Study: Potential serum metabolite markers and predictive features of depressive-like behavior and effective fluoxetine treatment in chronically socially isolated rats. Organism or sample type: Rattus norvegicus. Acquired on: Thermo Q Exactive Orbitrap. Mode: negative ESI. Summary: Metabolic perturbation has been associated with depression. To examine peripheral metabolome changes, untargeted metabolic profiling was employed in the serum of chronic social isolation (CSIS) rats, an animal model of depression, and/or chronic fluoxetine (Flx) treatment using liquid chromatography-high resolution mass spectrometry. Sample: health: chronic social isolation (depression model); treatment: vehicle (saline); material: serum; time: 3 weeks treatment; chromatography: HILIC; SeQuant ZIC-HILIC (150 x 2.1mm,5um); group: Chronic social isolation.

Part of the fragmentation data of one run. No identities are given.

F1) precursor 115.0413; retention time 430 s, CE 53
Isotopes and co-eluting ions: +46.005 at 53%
<peaks>
91.9737,100
70.5615,29
101.5490,29
</peaks>

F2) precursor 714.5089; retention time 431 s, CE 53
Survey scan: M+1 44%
<peaks>
91.9728,100
78.9592,50
91.9781,39
535.6097,38
535.6887,37
313.7430,27
</peaks>

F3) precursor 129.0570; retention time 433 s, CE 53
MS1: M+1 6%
<peaks>
54.0339,100
54.7177,98
70.2565,98
57.7406,96
52.0565,86
</peaks>

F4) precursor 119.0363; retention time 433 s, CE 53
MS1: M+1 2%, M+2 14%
<peaks>
119.0364,100
72.9933,52
75.0091,47
91.9745,29
63.9753,14
</peaks>

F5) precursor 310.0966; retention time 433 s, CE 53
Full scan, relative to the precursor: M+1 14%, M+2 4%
<peaks>
190.0558,100
91.9744,81
142.9087,69
59.0137,63
265.9806,59
204.0837,58
79.0768,54
56.0311,52
</peaks>

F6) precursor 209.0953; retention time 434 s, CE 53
<peaks>
78.9594,100
209.0955,9
153.0337,7
91.9732,4
72.9327,3
83.0517,3
115.0134,3
50.9360,3
</peaks>

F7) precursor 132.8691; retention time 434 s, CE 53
<peaks>
115.0050,100
71.0140,83
132.8691,55
72.9934,25
</peaks>

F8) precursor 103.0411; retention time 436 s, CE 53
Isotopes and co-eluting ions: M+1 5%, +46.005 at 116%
<peaks>
103.0413,100
57.0343,99
59.0137,92
73.0299,31
91.9772,31
91.9721,28
</peaks>

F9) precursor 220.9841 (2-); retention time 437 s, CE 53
<peaks>
79.9578,100
173.4943,31
310.3313,17
101.6461,16
102.0626,15
146.0696,15
300.2476,15
437.2815,15
239.0347,15
349.0725,14
248.0416,13
113.9637,13
85.1582,11
</peaks>

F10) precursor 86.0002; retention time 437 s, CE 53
<peaks>
86.0001,100
66.8102,31
76.3748,26
63.8621,26
68.1961,25
58.7703,23
58.7041,23
</peaks>

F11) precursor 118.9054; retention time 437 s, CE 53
<peaks>
72.9933,100
75.0090,65
83.0246,64
</peaks>

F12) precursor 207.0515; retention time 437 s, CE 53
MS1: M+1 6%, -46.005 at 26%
<peaks>
78.9594,100
153.0336,6
196.7781,3
63.9926,3
122.8705,3
62.9819,3
</peaks>
